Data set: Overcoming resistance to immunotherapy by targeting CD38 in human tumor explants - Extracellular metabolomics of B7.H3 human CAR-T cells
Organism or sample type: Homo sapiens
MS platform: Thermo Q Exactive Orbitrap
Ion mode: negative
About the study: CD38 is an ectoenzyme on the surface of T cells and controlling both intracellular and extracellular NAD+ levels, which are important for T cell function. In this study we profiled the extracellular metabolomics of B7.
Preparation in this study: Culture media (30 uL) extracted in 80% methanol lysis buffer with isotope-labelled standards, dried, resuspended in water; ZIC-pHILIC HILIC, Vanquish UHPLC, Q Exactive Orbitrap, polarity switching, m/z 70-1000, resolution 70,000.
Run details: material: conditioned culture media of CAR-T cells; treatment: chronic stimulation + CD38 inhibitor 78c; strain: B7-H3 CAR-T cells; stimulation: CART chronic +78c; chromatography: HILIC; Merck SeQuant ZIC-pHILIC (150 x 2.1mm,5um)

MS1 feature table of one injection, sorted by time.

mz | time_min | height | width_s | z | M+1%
898.207 | 17.85 | 1.2e6 | 14 | - | -
749.763 | 17.85 | 1.1e6 | 16 | - | -
692.783 | 17.85 | 8.8e5 | 17 | - | -
356.903 | 17.85 | 8.2e5 | 16 | - | -
909.035 | 17.85 | 8.1e5 | 15 | - | -
402.883 | 17.85 | 7.0e5 | 22 | - | -
803.405 | 17.85 | 6.1e5 | 16 | - | -
246.897 | 17.85 | 5.8e5 | 19 | - | -
310.934 | 17.85 | 5.3e5 | 22 | - | -
73.978 | 17.85 | 5.2e5 | 18 | - | -
205.965 | 17.85 | 5.0e5 | 9 | - | -
360.892 | 17.85 | 5.0e5 | 22 | - | -
70.312 | 17.85 | 3.9e5 | 19 | - | -
82.085 | 17.85 | 3.9e5 | 16 | - | -
774.753 | 17.85 | 3.7e5 | 15 | - | -
82.973 | 17.85 | 3.6e5 | 17 | - | -
386.879 | 17.85 | 3.5e5 | 15 | - | -
944.023 | 17.87 | 1.3e6 | 17 | - | -
866.720 | 17.87 | 1.1e6 | 15 | - | -
931.191 | 17.87 | 9.8e5 | 11 | - | -
343.896 | 17.87 | 9.4e5 | 18 | - | -
91.639 | 17.87 | 9.1e5 | 17 | - | -
91.637 | 17.87 | 8.1e5 | 15 | - | -
661.448 | 17.87 | 7.7e5 | 8 | - | -
855.728 | 17.87 | 7.1e5 | 9 | - | -
79.864 | 17.87 | 5.9e5 | 15 | - | -
979.343 | 17.87 | 5.8e5 | 18 | - | -
183.983 | 17.87 | 5.4e5 | 21 | - | -
73.977 | 17.87 | 5.3e5 | 16 | - | -
931.360 | 17.87 | 4.9e5 | 11 | - | -
586.817 | 17.87 | 4.6e5 | 17 | - | -
76.200 | 17.87 | 4.4e5 | 17 | - | -
82.087 | 17.87 | 4.1e5 | 17 | - | -
70.312 | 17.87 | 3.9e5 | 17 | - | -
85.751 | 17.87 | 3.7e5 | 19 | - | -
378.902 | 17.87 | 3.3e5 | 11 | - | -
100.218 | 17.87 | 3.1e5 | 21 | - | -
220.918 | 17.87 | 3.0e5 | 7 | - | -
83.725 | 17.87 | 2.9e5 | 21 | - | -
230.947 | 17.87 | 2.8e5 | 25 | - | -
87.972 | 17.87 | 2.4e5 | 15 | - | -
895.369 | 17.89 | 1.6e6 | 18 | - | -
696.774 | 17.89 | 1.4e6 | 13 | - | -
400.846 | 17.89 | 9.9e5 | 13 | - | -
334.879 | 17.89 | 9.8e5 | 18 | - | -
204.970 | 17.89 | 9.4e5 | 24 | - | -
387.878 | 17.89 | 7.2e5 | 15 | - | -
270.941 | 17.89 | 6.0e5 | 25 | - | -
789.740 | 17.89 | 5.5e5 | 23 | 3 | 127
845.394 | 17.89 | 5.2e5 | 17 | 3 | 164
860.383 | 17.89 | 4.6e5 | 11 | - | -
331.892 | 17.89 | 4.0e5 | 8 | - | -
162.983 | 17.89 | 4.0e5 | 18 | - | -
76.198 | 17.89 | 3.7e5 | 18 | - | -
165.973 | 17.89 | 3.6e5 | 15 | - | -
150.962 | 17.89 | 3.5e5 | 22 | - | -
547.324 | 17.89 | 2.3e5 | 14 | - | -
580.311 | 17.91 | 1.5e6 | 13 | 2 | 90
826.731 | 17.91 | 1.3e6 | 18 | - | -
931.025 | 17.91 | 9.8e5 | 18 | - | -
951.191 | 17.91 | 9.6e5 | 9 | 2 | 74
389.876 | 17.91 | 8.4e5 | 22 | - | -
315.401 | 17.91 | 7.7e5 | 7 | - | -
803.071 | 17.91 | 7.5e5 | 18 | - | -
813.736 | 17.91 | 7.2e5 | 15 | - | -
185.971 | 17.91 | 7.0e5 | 19 | - | -
376.906 | 17.91 | 7.0e5 | 24 | - | -
683.775 | 17.91 | 6.3e5 | 21 | - | -
100.001 | 17.91 | 5.9e5 | 22 | - | -
103.413 | 17.91 | 4.7e5 | 19 | - | -
163.015 | 17.91 | 4.0e5 | 18 | - | -
838.727 | 17.91 | 3.2e5 | 5 | - | -
229.023 | 17.91 | 3.1e5 | 9 | - | -
540.818 | 17.91 | 3.0e5 | 9 | - | -
303.908 | 17.92 | 1.4e6 | 19 | - | -
767.751 | 17.92 | 1.0e6 | 13 | - | -
732.427 | 17.92 | 8.6e5 | 8 | - | -
643.797 | 17.92 | 6.0e5 | 14 | - | -
817.399 | 17.92 | 5.9e5 | 18 | - | -
972.684 | 17.92 | 5.4e5 | 5 | - | -
416.898 | 17.92 | 4.8e5 | 23 | - | -
211.952 | 17.92 | 4.3e5 | 21 | - | -
162.936 | 17.92 | 2.4e5 | 9 | - | -
277.924 | 17.94 | 1.4e6 | 19 | - | -
190.943 | 17.94 | 9.1e5 | 24 | - | -
966.013 | 17.94 | 8.6e5 | 16 | - | -
874.049 | 17.94 | 8.5e5 | 13 | - | -
162.969 | 17.94 | 8.1e5 | 23 | - | -
878.712 | 17.94 | 7.7e5 | 18 | - | -
102.990 | 17.94 | 6.3e5 | 30 | - | -
237.932 | 17.94 | 5.7e5 | 21 | - | -
163.994 | 17.94 | 3.8e5 | 21 | - | -
206.966 | 17.94 | 3.5e5 | 9 | - | -
228.838 | 17.94 | 3.3e5 | 7 | - | -
156.955 | 17.96 | 9.9e5 | 21 | - | -
162.904 | 17.96 | 4.5e5 | 18 | - | -
208.953 | 17.96 | 3.6e5 | 23 | - | -
168.973 | 17.96 | 2.5e5 | 11 | - | -
354.892 | 17.98 | 4.6e5 | 9 | - | -
768.084 | 17.98 | 4.4e5 | 17 | - | -
373.884 | 17.98 | 4.1e5 | 8 | - | -
186.972 | 17.98 | 3.6e5 | 24 | - | -
124.971 | 18.00 | 6.3e5 | 29 | - | -
478.856 | 18.00 | 2.5e5 | 12 | - | -
228.956 | 18.00 | 2.0e5 | 10 | - | -
182.923 | 18.02 | 2.3e5 | 11 | - | -
171.012 | 18.02 | 1.9e5 | 10 | - | -
372.893 | 18.04 | 4.7e5 | 29 | - | -
100.982 | 18.06 | 3.2e5 | 9 | - | -
126.056 | 18.06 | 2.5e5 | 12 | - | -
162.972 | 18.06 | 2.4e5 | 15 | - | -
779.732 | 18.08 | 4.7e5 | 13 | - | -
799.728 | 18.08 | 4.5e5 | 7 | - | -
200.957 | 18.08 | 3.8e5 | 24 | - | -
438.864 | 18.08 | 2.0e5 | 8 | - | -
292.891 | 18.08 | 1.5e5 | 7 | - | -
128.035 | 18.10 | 1.1e6 | 23 | - | -
620.784 | 18.10 | 8.4e5 | 9 | - | -
885.697 | 18.10 | 3.2e5 | 7 | - | -
958.677 | 18.10 | 2.8e5 | 7 | - | -
852.714 | 18.12 | 4.2e5 | 12 | - | -
905.692 | 18.12 | 3.4e5 | 7 | - | -
156.955 | 18.12 | 2.7e5 | 3 | - | -
376.370 | 18.12 | 2.1e5 | 8 | - | -
794.730 | 18.12 | 2.1e5 | 6 | - | -
830.051 | 18.12 | 2.1e5 | 7 | - | -
640.780 | 18.13 | 9.9e5 | 8 | - | -
693.763 | 18.13 | 8.6e5 | 8 | - | -
673.767 | 18.13 | 8.3e5 | 9 | 1 | 23
726.749 | 18.13 | 7.3e5 | 8 | - | -
567.800 | 18.13 | 6.5e5 | 9 | - | -
946.666 | 18.13 | 6.3e5 | 7 | - | -
746.745 | 18.13 | 5.6e5 | 10 | - | -
461.836 | 18.13 | 4.3e5 | 7 | - | -
832.713 | 18.13 | 4.0e5 | 7 | - | -
356.373 | 18.13 | 3.4e5 | 8 | - | -
342.882 | 18.13 | 2.9e5 | 9 | - | -
302.890 | 18.13 | 2.4e5 | 8 | - | -
938.676 | 18.13 | 2.0e5 | 8 | - | -
662.775 | 18.13 | 1.6e5 | 5 | - | -
564.796 | 18.13 | 1.5e5 | 9 | - | -
628.771 | 18.15 | 1.5e6 | 8 | 1 | 11
562.798 | 18.15 | 1.3e6 | 8 | - | -
840.702 | 18.15 | 9.3e5 | 9 | - | -
734.735 | 18.15 | 7.1e5 | 7 | - | -
587.796 | 18.15 | 4.9e5 | 9 | - | -
500.823 | 18.15 | 3.6e5 | 12 | - | -
409.356 | 18.15 | 3.5e5 | 12 | - | -
701.750 | 18.15 | 3.4e5 | 6 | - | -
924.679 | 18.15 | 2.5e5 | 6 | - | -
807.714 | 18.15 | 2.3e5 | 6 | - | -
893.683 | 18.15 | 2.0e5 | 5 | - | -
134.985 | 18.15 | 1.8e5 | 19 | - | -
246.929 | 18.15 | 1.5e5 | 10 | - | -
681.754 | 18.17 | 5.9e5 | 6 | 1 | 22
328.887 | 18.17 | 4.5e5 | 10 | - | -
754.733 | 18.17 | 4.4e5 | 5 | - | -
742.722 | 18.17 | 4.1e5 | 5 | - | -
648.766 | 18.17 | 4.0e5 | 6 | - | -
689.741 | 18.17 | 3.9e5 | 5 | - | -
787.718 | 18.17 | 3.6e5 | 6 | - | -
962.639 | 18.17 | 3.4e5 | 6 | - | -
575.787 | 18.17 | 3.1e5 | 6 | - | -
595.783 | 18.17 | 2.8e5 | 6 | - | -
762.719 | 18.17 | 2.6e5 | 6 | - | -
284.897 | 18.19 | 1.1e6 | 10 | - | -
363.859 | 18.19 | 7.4e5 | 7 | 1 | 17
288.895 | 18.19 | 6.8e5 | 12 | - | -
383.855 | 18.19 | 6.7e5 | 7 | - | -
644.745 | 18.19 | 6.4e5 | 8 | 1 | 17
750.712 | 18.19 | 5.1e5 | 6 | - | -
856.675 | 18.19 | 4.3e5 | 6 | - | -
664.741 | 18.19 | 3.2e5 | 5 | - | -
656.754 | 18.19 | 2.8e5 | 5 | - | -
469.823 | 18.19 | 2.6e5 | 5 | - | -
603.770 | 18.19 | 2.5e5 | 6 | - | -
795.706 | 18.19 | 2.4e5 | 5 | - | -
516.797 | 18.19 | 2.2e5 | 9 | - | -
803.692 | 18.19 | 2.0e5 | 5 | - | -
474.805 | 18.19 | 1.8e5 | 9 | - | -
583.774 | 18.19 | 1.7e5 | 7 | - | -
472.807 | 18.21 | 1.4e6 | 8 | - | -
538.778 | 18.21 | 1.1e6 | 8 | - | -
424.828 | 18.21 | 6.6e5 | 7 | 1 | 26
222.923 | 18.21 | 5.9e5 | 13 | - | -
116.928 | 18.21 | 5.4e5 | 19 | - | -
578.772 | 18.21 | 5.3e5 | 8 | - | -
371.846 | 18.21 | 4.2e5 | 7 | 1 | 23
636.758 | 18.21 | 3.6e5 | 6 | - | -
872.650 | 18.21 | 3.5e5 | 6 | - | -
477.810 | 18.21 | 2.6e5 | 8 | - | -
611.760 | 18.21 | 2.6e5 | 6 | - | -
327.854 | 18.21 | 2.4e5 | 11 | - | -
705.715 | 18.21 | 2.2e5 | 5 | - | -
391.842 | 18.21 | 2.2e5 | 7 | - | -
978.613 | 18.21 | 2.1e5 | 6 | - | -
697.728 | 18.21 | 2.0e5 | 5 | - | -
485.796 | 18.21 | 2.0e5 | 6 | - | -
758.697 | 18.21 | 1.9e5 | 5 | - | -
540.776 | 18.21 | 1.8e5 | 6 | - | -
660.718 | 18.23 | 5.7e5 | 6 | 1 | 24
594.746 | 18.23 | 4.4e5 | 8 | - | -
766.685 | 18.23 | 3.7e5 | 7 | - | -
652.731 | 18.23 | 3.1e5 | 5 | - | -
619.746 | 18.23 | 2.8e5 | 5 | - | -
888.624 | 18.23 | 2.7e5 | 6 | - | -
599.749 | 18.23 | 2.4e5 | 6 | - | -
591.761 | 18.23 | 2.4e5 | 6 | - | -
379.833 | 18.23 | 1.9e5 | 7 | - | -
680.717 | 18.23 | 1.6e5 | 5 | - | -
672.726 | 18.23 | 1.5e5 | 6 | - | -
488.781 | 18.25 | 1.0e6 | 8 | - | -
180.932 | 18.25 | 8.4e5 | 13 | - | -
554.754 | 18.25 | 7.4e5 | 8 | - | -
782.658 | 18.25 | 2.6e5 | 6 | - | -
532.771 | 18.25 | 2.4e5 | 9 | - | -
668.705 | 18.25 | 2.2e5 | 5 | 1 | 40
627.733 | 18.25 | 1.8e5 | 5 | - | -
556.752 | 18.25 | 1.8e5 | 6 | - | -
607.735 | 18.25 | 1.8e5 | 5 | 1 | 64
328.849 | 18.27 | 7.2e5 | 11 | - | -
570.728 | 18.27 | 5.7e5 | 9 | - | -
304.869 | 18.27 | 5.7e5 | 12 | - | -
676.694 | 18.27 | 3.8e5 | 7 | - | -
161.957 | 18.27 | 3.3e5 | 16 | - | -
440.802 | 18.27 | 2.7e5 | 7 | - | -
300.872 | 18.27 | 2.4e5 | 11 | - | -
490.779 | 18.27 | 2.2e5 | 9 | - | -
798.633 | 18.27 | 2.1e5 | 7 | - | -
904.597 | 18.27 | 2.0e5 | 6 | - | -
441.801 | 18.27 | 1.9e5 | 8 | - | -
493.784 | 18.27 | 1.9e5 | 6 | - | -
344.862 | 18.27 | 1.9e5 | 11 | - | -
509.757 | 18.27 | 1.8e5 | 6 | - | -
118.963 | 18.27 | 1.7e5 | 18 | - | -
426.807 | 18.27 | 1.7e5 | 11 | - | -
282.902 | 18.27 | 1.7e5 | 10 | - | -
615.723 | 18.27 | 1.5e5 | 6 | - | -
156.952 | 18.29 | 1.4e6 | 16 | - | -
504.755 | 18.29 | 6.6e5 | 9 | - | -
548.744 | 18.29 | 3.0e5 | 8 | - | -
196.906 | 18.29 | 2.9e5 | 13 | - | -
692.668 | 18.29 | 2.8e5 | 8 | 1 | 55
610.721 | 18.29 | 2.7e5 | 8 | - | -
238.897 | 18.29 | 2.2e5 | 14 | - | -
456.776 | 18.29 | 2.1e5 | 6 | - | -
631.698 | 18.29 | 1.8e5 | 5 | - | -
501.771 | 18.29 | 1.8e5 | 7 | - | -
623.711 | 18.29 | 1.7e5 | 5 | - | -
814.605 | 18.29 | 1.7e5 | 7 | - | -
161.952 | 18.29 | 1.6e5 | 17 | - | -
684.681 | 18.29 | 1.5e5 | 5 | - | -
464.763 | 18.31 | 1.3e6 | 13 | 1 | 7
586.701 | 18.31 | 4.3e5 | 12 | - | -
626.695 | 18.31 | 1.8e5 | 7 | - | -
506.753 | 18.31 | 1.7e5 | 13 | - | -
572.726 | 18.31 | 1.7e5 | 7 | - | -
360.835 | 18.31 | 1.6e5 | 11 | - | -
708.641 | 18.31 | 1.6e5 | 11 | 1 | 53
404.825 | 18.31 | 1.6e5 | 11 | - | -
398.791 | 18.33 | 1.4e6 | 12 | 1 | 4
141.973 | 18.33 | 5.5e5 | 18 | - | -
520.729 | 18.33 | 3.9e5 | 12 | - | -
119.001 | 18.33 | 3.4e5 | 17 | - | -
482.735 | 18.33 | 2.9e5 | 15 | - | -
564.720 | 18.33 | 2.6e5 | 12 | - | -
282.887 | 18.33 | 2.4e5 | 12 | - | -
442.781 | 18.33 | 2.3e5 | 12 | - | -
522.727 | 18.33 | 1.8e5 | 11 | - | -
588.700 | 18.33 | 1.5e5 | 12 | - | -
320.843 | 18.35 | 7.0e5 | 12 | - | -
162.947 | 18.35 | 5.8e5 | 18 | - | -
97.984 | 18.35 | 4.0e5 | 19 | - | -
420.799 | 18.35 | 2.1e5 | 14 | - | -
298.861 | 18.35 | 2.0e5 | 12 | - | -
338.815 | 18.35 | 1.5e5 | 9 | - | -
260.905 | 18.37 | 2.6e5 | 14 | - | -
416.763 | 18.37 | 2.1e5 | 15 | - | -
172.925 | 18.37 | 1.5e5 | 14 | - | -
118.957 | 18.39 | 1.3e6 | 11 | - | -
154.915 | 18.39 | 1.1e6 | 15 | - | -
216.915 | 18.39 | 6.4e5 | 14 | - | -
336.817 | 18.39 | 5.4e5 | 13 | - | -
177.931 | 18.39 | 2.0e5 | 12 | - | -
254.871 | 18.39 | 1.8e5 | 11 | - | -
376.771 | 18.39 | 1.6e5 | 13 | - | -
498.709 | 18.39 | 1.6e5 | 15 | - | -
238.859 | 18.41 | 1.4e6 | 12 | - | -
292.827 | 18.41 | 1.0e6 | 14 | - | -
480.737 | 18.41 | 7.6e5 | 15 | - | -
414.765 | 18.41 | 6.2e5 | 13 | - | -
374.773 | 18.41 | 4.0e5 | 13 | - | -
496.710 | 18.41 | 3.7e5 | 8 | - | -
294.825 | 18.41 | 2.7e5 | 13 | - | -
602.675 | 18.41 | 2.6e5 | 15 | - | -
536.702 | 18.41 | 1.9e5 | 14 | - | -
210.881 | 18.41 | 1.9e5 | 11 | - | -
237.864 | 18.41 | 1.8e5 | 12 | - | -
580.693 | 18.41 | 1.8e5 | 14 | - | -
458.755 | 18.41 | 1.7e5 | 14 | - | -
156.913 | 18.41 | 1.7e5 | 15 | - | -
618.650 | 18.41 | 1.7e5 | 12 | - | -
128.035 | 18.49 | 9.9e5 | 14 | - | -
94.993 | 18.51 | 7.1e5 | 13 | - | -
116.928 | 18.69 | 8.8e5 | 13 | - | -
101.024 | 18.69 | 7.7e5 | 13 | - | -
94.993 | 18.69 | 7.5e5 | 10 | - | -
472.808 | 18.69 | 2.3e5 | 18 | - | -
350.870 | 18.77 | 9.1e5 | 27 | - | -
416.841 | 18.77 | 8.1e5 | 17 | 1 | 6
456.834 | 18.77 | 3.3e5 | 11 | - | -
522.804 | 18.77 | 1.6e5 | 10 | - | -
94.993 | 18.79 | 8.4e5 | 16 | - | -
128.035 | 18.85 | 9.9e5 | 6 | - | -
144.975 | 18.87 | 5.3e5 | 16 | - | -
101.024 | 18.89 | 7.3e5 | 10 | - | -
334.896 | 19.01 | 8.5e5 | 35 | - | -
400.868 | 19.01 | 7.5e5 | 7 | - | -
440.860 | 19.01 | 2.5e5 | 13 | - | -
347.885 | 19.01 | 1.6e5 | 5 | - | -
116.928 | 19.09 | 9.8e5 | 21 | - | -
128.035 | 19.11 | 1.1e6 | 17 | - | -
101.024 | 19.13 | 7.3e5 | 18 | - | -
96.977 | 19.15 | 4.9e5 | 40 | - | -
83.025 | 19.19 | 3.7e5 | 5 | - | -
100.004 | 19.19 | 1.7e5 | 5 | - | -
94.993 | 19.23 | 9.9e5 | 17 | - | -
683.270 | 19.23 | 5.8e5 | 31 | 1 | 30
116.928 | 19.43 | 1.1e6 | 20 | - | -
130.087 | 19.57 | 5.3e5 | 46 | - | -
116.928 | 19.61 | 1.1e6 | 11 | - | -
96.977 | 19.65 | 4.6e5 | 26 | - | -
83.025 | 19.71 | 2.3e5 | 5 | - | -
128.035 | 19.77 | 1.1e6 | 35 | - | -
94.993 | 19.79 | 1.1e6 | 6 | - | -
